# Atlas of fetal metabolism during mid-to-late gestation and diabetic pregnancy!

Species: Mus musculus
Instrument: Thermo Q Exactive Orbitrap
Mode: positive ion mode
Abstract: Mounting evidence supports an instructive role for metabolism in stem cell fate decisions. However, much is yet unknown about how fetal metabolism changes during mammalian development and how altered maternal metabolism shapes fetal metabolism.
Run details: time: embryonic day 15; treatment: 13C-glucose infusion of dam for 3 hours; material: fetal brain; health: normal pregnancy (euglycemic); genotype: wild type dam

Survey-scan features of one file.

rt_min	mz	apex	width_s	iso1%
11.15	133.056	2.5e4	31	-
11.15	136.106	2.1e4	14	-
11.15	486.061	2.0e4	18	-
11.15	70.066	1.8e4	28	-
11.15	252.044	8.9e3	17	-
11.21	155.078	7.9e4	24	-
11.21	424.100	5.3e4	18	-
11.21	163.107	2.8e4	31	-
11.21	134.094	2.7e4	28	-
11.21	446.082	1.4e4	21	-
11.21	387.138	1.3e4	31	-
11.21	195.058	1.1e4	24	-
11.21	177.086	1.1e4	28	-
11.27	112.087	9.4e4	130	7
11.27	177.060	2.3e4	28	-
11.27	133.104	1.2e4	24	-
11.27	196.092	9.2e3	14	-
11.27	275.036	8.1e3	18	-
11.27	714.725	7.9e3	21	-
11.33	133.114	3.0e4	24	-
11.33	332.052	1.4e4	125	-
11.33	214.646	1.3e4	24	-
11.33	116.084	9.9e3	21	-
11.33	185.990	7.0e3	56	-
11.33	300.982	6.7e3	66	-
11.33	147.168	6.1e3	14	-
11.39	164.929	4.2e4	84	-
11.39	201.972	1.9e4	84	-
11.39	354.034	1.4e4	87	-
11.39	158.921	1.2e4	84	-
11.39	133.107	1.1e4	21	-
11.39	133.086	8.3e3	21	-
11.44	100.112	1.1e5	46	8
11.44	142.948	9.9e4	87	-
11.44	203.006	4.7e4	91	-
11.44	154.990	1.1e4	80	-
11.44	183.974	7.5e3	70	-
11.44	186.911	6.6e3	49	-
11.50	369.248	1.6e5	28	18
11.50	185.128	3.4e4	32	29
11.50	218.983	2.1e4	203	-
11.50	240.924	1.3e4	84	-
11.50	262.906	9.9e3	74	-
11.50	274.175	7.6e3	70	-
11.50	184.133	7.4e3	49	-
11.50	136.949	7.3e3	49	-
11.50	215.076	5.9e3	56	-
11.50	450.016	5.4e3	32	-
11.56	598.066	9.5e4	21	25
11.56	358.028	3.3e4	25	-
11.56	603.022	3.2e4	18	-
11.56	625.004	1.2e4	14	-
11.56	239.931	1.1e4	70	-
11.56	260.010	9.5e3	70	-
11.56	96.957	7.2e3	74	-
11.56	190.131	6.7e3	14	-
11.56	104.074	6.0e3	49	-
11.56	201.159	6.0e3	56	-
11.56	118.050	5.4e3	46	-
11.62	357.248	1.6e5	28	17
11.62	179.128	4.5e4	28	-
11.62	499.078	2.5e4	18	-
11.62	220.924	2.1e4	84	-
11.62	405.008	1.7e4	21	-
11.62	422.034	1.2e4	14	-
11.62	218.149	9.0e3	14	-
11.62	384.219	7.5e3	80	-
11.62	174.160	7.2e3	14	-
11.62	171.120	6.9e3	52	-
11.62	116.107	6.9e3	42	-
11.62	118.090	5.9e3	60	-
11.68	562.991	3.1e4	28	-
11.68	144.101	2.9e4	49	-
11.68	585.957	2.1e4	32	-
11.68	545.962	1.8e4	24	-
11.68	161.134	1.5e4	28	-
11.68	281.086	1.3e4	21	-
11.68	244.032	8.5e3	74	-
11.68	205.118	7.9e3	66	-
11.68	665.923	7.5e3	25	-
11.68	415.209	6.0e3	31	-
11.68	198.096	5.9e3	46	-
11.68	206.139	5.6e3	39	-
11.68	214.179	5.6e3	63	-
11.68	213.184	5.5e3	32	-
11.74	523.996	1.7e5	32	12
11.74	372.215	1.3e5	21	14
11.74	183.110	6.0e4	24	-
11.74	563.975	5.1e4	24	21
11.74	205.092	2.8e4	24	-
11.74	586.991	2.7e4	24	28
11.74	545.978	2.6e4	35	-
11.74	581.002	2.0e4	28	-
11.74	162.125	1.8e4	28	-
11.74	164.128	1.4e4	28	-
11.74	643.940	1.4e4	24	-
11.74	714.641	1.2e4	49	-
11.74	178.986	9.1e3	87	-
11.74	223.089	8.9e3	17	-
11.74	303.068	7.2e3	14	-
